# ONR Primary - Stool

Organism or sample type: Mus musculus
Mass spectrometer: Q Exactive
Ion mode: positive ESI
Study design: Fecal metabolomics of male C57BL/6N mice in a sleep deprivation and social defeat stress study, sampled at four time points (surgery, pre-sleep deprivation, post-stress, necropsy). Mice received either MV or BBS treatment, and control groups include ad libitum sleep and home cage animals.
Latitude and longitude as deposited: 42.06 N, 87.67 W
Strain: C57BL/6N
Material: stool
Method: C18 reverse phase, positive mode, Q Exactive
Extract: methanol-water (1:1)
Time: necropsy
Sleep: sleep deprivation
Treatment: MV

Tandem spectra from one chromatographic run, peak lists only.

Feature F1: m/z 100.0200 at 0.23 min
mass       I
58.9982    81
59.9990    5
77.0085    54
78.0093    3
82.0139    100
83.0144    5
95.0189    9

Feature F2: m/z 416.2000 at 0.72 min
mass       I
70.0654    14
72.0810    11
84.0810    11
86.0967    13
87.9942    5
129.1020   9
148.1118   6
183.8211   6
214.8237   7
227.1017   7
253.1532   7
356.1824   8
416.2032   100

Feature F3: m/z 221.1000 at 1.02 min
mass       I
86.0964    3
122.0962   4
137.0458   100
175.0873   4

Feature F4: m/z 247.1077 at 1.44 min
mass       I
57.0703    11
72.0811    25
85.0644    7
86.0964    13
102.0548   14
120.0808   29
130.0659   7
144.0804   15
146.0597   7
156.0809   100
162.0764   13
168.0804   11
170.0593   7
174.0909   15
184.0756   10
185.1072   12
188.0704   9
200.1278   14
202.0864   8
229.0974   13
229.1329   9
230.0813   26

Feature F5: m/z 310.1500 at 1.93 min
mass       I
84.0806    2
100.0215   16
105.0005   2
146.0270   57
197.0890   7
310.1458   100

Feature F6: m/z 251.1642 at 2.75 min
mass       I
81.0700    25
93.0698    22
95.0856    28
105.0698   23
107.0856   22
109.0648   24
109.1012   13
121.1013   10
131.0854   11
133.1013   24
145.1009   17
147.1169   19
149.0963   10
163.1121   12
173.1329   16
175.1117   16
191.1429   15
193.1218   22
205.1587   13
215.1440   10
233.1529   31
251.1625   100

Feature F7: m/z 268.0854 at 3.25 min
mass       I
171.0330   10
189.0435   6
209.0489   4
227.0593   49
245.0695   100
249.1962   4
263.0801   45

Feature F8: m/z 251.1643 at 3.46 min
mass       I
67.0548    33
79.0545    21
81.0337    100
81.0701    62
91.0543    24
93.0699    36
95.0490    53
95.0856    43
105.0699   32
107.0854   22
109.0649   30
119.0852   36
121.0648   42
121.1013   22
131.0857   61
135.0807   26
145.1008   34
171.1172   22
187.1479   53
215.1433   24
233.1532   88
251.1619   99

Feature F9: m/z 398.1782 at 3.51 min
mass       I
143.0316   16
278.1360   69
279.1402   3
398.1785   100

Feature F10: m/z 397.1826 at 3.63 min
mass       I
61.0410    19
72.0811    30
79.0543    25
81.0699    30
91.0543    32
95.0856    37
115.0867   24
125.0970   25
188.0700   28
397.1809   100

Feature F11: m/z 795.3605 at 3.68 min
mass       I
59.9821    6
72.0812    12
143.1199   5
167.9795   5
187.0398   21
201.1456   5
216.1262   5
220.1336   20
225.9060   6
230.1255   5
230.9126   6
237.1613   10
261.1791   5
295.0598   100
296.0627   6
301.1178   7
322.8225   5
394.1303   22
411.1573   11
437.7589   5
559.2076   32
687.2331   7

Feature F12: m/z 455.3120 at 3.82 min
mass       I
70.0652    10
81.0701    10
84.0810    100
86.0965    14
95.0855    26
109.1013   9
119.0857   29
121.1009   9
128.0704   29
130.0862   15
131.0861   9
157.1012   8
159.1172   9
310.1635   8
373.2878   7
392.2812   10
407.0791   8
419.2891   15
436.2890   15
437.2504   8
437.3026   92
455.3177   83

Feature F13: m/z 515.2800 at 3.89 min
mass       I
84.0811    10
95.0850    7
110.0721   5
130.8985   5
141.0487   5
182.8158   5
247.2866   5
479.2909   7
515.2797   100

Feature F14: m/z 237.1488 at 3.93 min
mass       I
67.0547    13
69.0704    9
79.0544    11
81.0700    34
93.0702    14
95.0494    15
95.0857    50
107.0495   13
107.0856   25
109.0648   15
109.1013   15
121.0648   26
121.1010   12
123.1169   9
131.0860   10
135.0800   8
159.1173   9
177.1276   55
191.1430   25
219.1388   27
220.1335   11
237.1470   100

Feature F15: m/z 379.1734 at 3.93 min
mass       I
70.0656    2
81.0703    4
84.0810    3
91.0543    4
128.0822   2
135.1168   3
136.0617   3
145.1013   3
187.8593   3
228.9343   2
282.1101   3
284.1233   3
379.1719   100

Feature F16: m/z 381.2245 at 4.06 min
mass       I
55.0548    2
67.0547    2
70.0657    2
79.1064    1
81.0700    3
83.0496    2
84.0808    3
93.0699    3
95.0494    2
95.0854    4
105.0701   4
109.1012   3
119.0854   2
121.1009   2
131.0858   2
133.1009   2
147.1170   2
173.1331   2
301.7340   2
347.3242   2
363.1787   3
381.2252   100

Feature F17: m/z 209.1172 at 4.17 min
mass       I
67.0546    33
79.0544    17
81.0701    66
83.0493    44
84.9595    17
93.0700    49
95.0491    34
95.0856    47
107.0855   40
111.0443   54
121.0646   32
121.1011   37
125.0598   37
135.1169   41
145.1012   32
149.0597   52
149.0961   49
149.1326   36
163.1119   64
173.0963   17
191.1065   76
209.1154   100

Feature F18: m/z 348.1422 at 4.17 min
mass       I
52.9669    3
53.8973    3
69.0703    3
81.0697    6
84.0809    5
86.0968    6
93.0701    5
95.0854    5
107.0852   4
109.1134   3
110.0401   3
131.1146   3
133.1013   5
147.1175   4
147.1865   4
159.1174   4
172.0799   5
175.1131   4
288.1189   6
301.1574   7
330.2074   5
348.1418   100

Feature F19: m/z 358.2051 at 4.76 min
mass       I
56.9653    4
317.1783   52
318.1828   4
335.1891   100
336.1913   8
353.2005   18
358.2047   3

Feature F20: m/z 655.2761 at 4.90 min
mass       I
142.1596   7
442.7979   8
596.2592   11
655.2770   100

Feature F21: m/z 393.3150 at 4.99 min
mass       I
81.0705    31
93.0700    13
95.0856    64
105.0700   13
107.0858   35
109.1016   28
119.0856   61
121.1013   13
133.1017   25
145.1008   60
147.1169   22
159.1170   47
161.1333   31
173.1326   68
185.1326   14
187.1483   42
189.1646   23
191.1438   13
199.1486   13
201.1638   42
376.2115   14
393.3192   100

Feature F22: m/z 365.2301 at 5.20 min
mass       I
55.0547    4
61.9559    3
65.9000    4
66.9402    3
71.0857    4
83.0855    5
93.0700    5
95.0856    9
149.1327   5
249.1841   5
329.2117   6
348.2188   8
365.2299   100

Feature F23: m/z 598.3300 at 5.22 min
mass       I
128.0221   5
140.0692   7
162.0550   100
190.0495   42
208.0604   77
286.8067   7
589.3405   5

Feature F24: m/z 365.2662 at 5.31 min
mass       I
61.9405    2
67.0546    4
69.0702    3
81.0701    5
83.0858    3
95.0858    3
107.0854   3
119.0849   3
121.1010   4
133.1007   3
153.0911   2
195.1165   3
314.3701   2
315.1933   4
347.2210   3
365.2675   100

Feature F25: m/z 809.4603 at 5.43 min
mass       I
62.9822    19
126.9437   4
323.1960   17
355.2217   18
419.1840   100
420.1876   8

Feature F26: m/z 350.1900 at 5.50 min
mass       I
81.0701    73
83.0859    69
95.0856    100
107.0857   80
122.1051   60
133.1016   67
151.0744   65
188.8876   52
236.1259   94
257.1508   56
304.3402   60

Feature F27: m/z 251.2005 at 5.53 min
mass       I
55.0547    19
67.0546    71
69.0702    24
79.0543    16
81.0701    95
83.0858    15
93.0700    30
95.0855    100
97.1011    16
107.0855   22
109.1011   71
119.0857   17
121.1012   29
123.1169   34
133.1011   20
135.1168   19
138.0550   17
182.1176   15
194.1174   28
215.1798   18
233.1904   32
251.2035   60

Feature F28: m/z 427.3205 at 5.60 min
mass       I
69.0701    7
81.0700    22
83.0857    10
93.0697    9
95.0855    40
107.0854   13
109.1010   14
119.0853   12
121.1015   12
133.1011   12
145.1010   11
147.1170   11
149.0963   38
157.1009   13
159.1172   9
175.1118   8
219.1369   8
236.1651   8
285.2426   22
286.2449   8
409.3070   19
427.3174   100

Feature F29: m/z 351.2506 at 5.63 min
mass       I
67.0546    2
81.0701    4
84.1082    2
95.0855    3
176.1524   2
333.2056   3
351.2509   100

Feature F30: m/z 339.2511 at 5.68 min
mass       I
67.0549    2
81.0699    4
93.0700    3
95.0853    3
107.0856   4
131.0946   2
133.1010   2
139.9902   2
165.0687   3
171.1183   3
173.9954   2
323.2961   3
339.2499   100

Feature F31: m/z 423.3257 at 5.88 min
mass       I
81.0702    28
93.0700    33
95.0855    76
107.0856   41
109.1013   58
119.0855   32
121.1012   36
133.1014   29
145.1014   39
147.1168   44
149.1327   35
157.1013   27
159.1169   34
161.1327   44
163.1481   27
173.1329   30
175.1483   39
187.1483   49
189.1637   33
201.1640   37
213.1636   29
423.3214   100

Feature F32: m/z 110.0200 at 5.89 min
mass       I
67.0546    7
77.9990    15
87.0041    100
88.0043    4
96.0094    7

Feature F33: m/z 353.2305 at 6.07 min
mass       I
53.9131    1
56.9214    1
63.9263    1
107.0859   1
112.0756   2
130.1377   1
137.1464   2
155.1192   2
303.2169   2
353.2305   100

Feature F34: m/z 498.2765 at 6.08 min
mass       I
96.8721    6
126.0223   14
210.2599   6
237.1632   7
275.9520   6
413.2740   7
498.2703   100

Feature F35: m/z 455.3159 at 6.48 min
mass       I
55.0548    10
81.0702    9
83.0492    27
111.0804   7
119.0858   11
121.1009   10
135.0812   8
149.0961   100
171.1177   8
173.1329   10
175.1488   9
185.1325   15
187.1480   13
201.1280   7
201.1644   9
214.2030   7
256.2908   8
352.1867   7
391.3005   7
409.3098   15
437.3070   23
455.3128   60

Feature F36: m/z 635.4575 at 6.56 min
mass       I
243.0909   13
319.1947   29
337.2047   100
338.2091   3
355.2159   51

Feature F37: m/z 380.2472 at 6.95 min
mass       I
321.2098   54
322.2140   4
336.1703   4
338.1847   13
339.1877   5
339.2210   100
340.2256   6
356.1960   6
357.2316   48
358.2350   5

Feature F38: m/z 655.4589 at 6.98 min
mass       I
200.8563   3
333.1545   4
335.1677   20
337.1824   100
338.1915   5
347.0534   4
355.1928   71
355.2349   5
527.9606   3
627.6923   4

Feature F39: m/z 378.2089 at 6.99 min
mass       I
333.1524   10
335.1675   34
337.1820   100
338.1854   5
353.1782   3
355.1928   48
356.1956   4
378.2080   4

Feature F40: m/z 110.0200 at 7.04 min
mass       I
67.0546    6
77.9990    17
87.0041    100
96.0094    8

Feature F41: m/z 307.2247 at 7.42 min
mass       I
69.0702    5
80.0708    6
81.0700    10
82.0005    6
95.0854    13
130.8701   7
172.1976   6
193.1193   7
205.9804   8
233.0677   8
256.1488   7
307.2247   100

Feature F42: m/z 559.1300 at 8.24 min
mass       I
58.5033    5
59.7334    4
121.1763   5
122.2201   4
122.6366   5
172.6506   5
489.1505   6
498.6458   6
559.1306   100

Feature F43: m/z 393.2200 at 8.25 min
mass       I
307.1355   10
309.1507   24
311.1666   18
327.1618   13
329.1774   100
330.1811   6
347.1874   36

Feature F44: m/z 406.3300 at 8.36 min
mass       I
201.1642   5
360.3239   85
361.3278   5
406.3288   100

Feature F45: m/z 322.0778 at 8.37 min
mass       I
281.0509   16
283.0306   18
299.0614   100
300.0614   12

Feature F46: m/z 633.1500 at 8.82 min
mass       I
73.0471    8
91.0575    17
260.8203   4
287.0066   4
378.1807   4
393.9255   4
633.1511   100

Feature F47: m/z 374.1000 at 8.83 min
mass       I
73.0471    45
74.0467    4
74.0506    3
75.0440    4
91.0574    100
92.0571    12
93.0542    25
270.9768   5
285.0108   10
286.0110   10
287.0068   54
288.0067   17
301.0607   3
305.0173   4
357.0684   24
358.0714   15
359.0666   4

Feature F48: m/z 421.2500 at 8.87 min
mass       I
107.9488   5
120.0158   6
130.1392   7
130.1486   6
152.1865   6
215.0225   7
217.2117   6
335.1639   8
336.1694   8
337.1816   24
339.1965   26
357.2083   100
358.2143   11
375.2187   25
407.4731   7

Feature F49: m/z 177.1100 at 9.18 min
mass       I
58.0658    48
86.9152    38
88.0218    69
95.0606    51
135.0921   45
136.0218   100
136.0872   59
143.1371   51

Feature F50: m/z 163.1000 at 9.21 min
mass       I
72.9374    30
90.9476    16
105.0333   3
113.9637   100
122.0713   8
131.9741   40
163.0980   58

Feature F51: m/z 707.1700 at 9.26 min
mass       I
73.0470    44
91.0573    100
93.0542    33
127.0942   10
167.0552   12
223.0630   9
225.0628   16
270.9748   9
285.0075   9
287.0064   34
299.0606   14
300.0595   12
301.0597   29
302.0623   9
355.0696   12
356.0730   10
357.0688   59
358.0679   43
359.0665   17
361.0268   34
362.0238   14
707.1710   58

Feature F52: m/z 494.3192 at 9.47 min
mass       I
57.0704    28
125.9841   7
147.1149   6
193.1595   6
253.0420   100
261.0992   7
309.1049   80
365.1684   99
366.1712   11
421.2331   15

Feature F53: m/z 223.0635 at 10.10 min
mass       I
68.9969    23
91.2166    23
95.4726    22
99.6950    26
223.0642   100

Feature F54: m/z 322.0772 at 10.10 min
mass       I
273.9345   3
281.0508   13
283.0299   17
299.0617   100
300.0616   13

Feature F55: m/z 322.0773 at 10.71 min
mass       I
189.8150   3
281.0509   12
283.0305   13
299.0617   100
300.0634   4

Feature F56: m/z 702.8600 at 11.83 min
mass       I
90.9765    43
101.9661   4
158.9639   52
189.0535   5
226.9518   100
362.9285   6
508.9982   5
631.1976   5
679.5425   5

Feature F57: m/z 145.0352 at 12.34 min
mass       I
62.9295    6
84.9598    20
97.0076    8
102.9701   4
104.0081   3
121.9662   24
122.0192   100
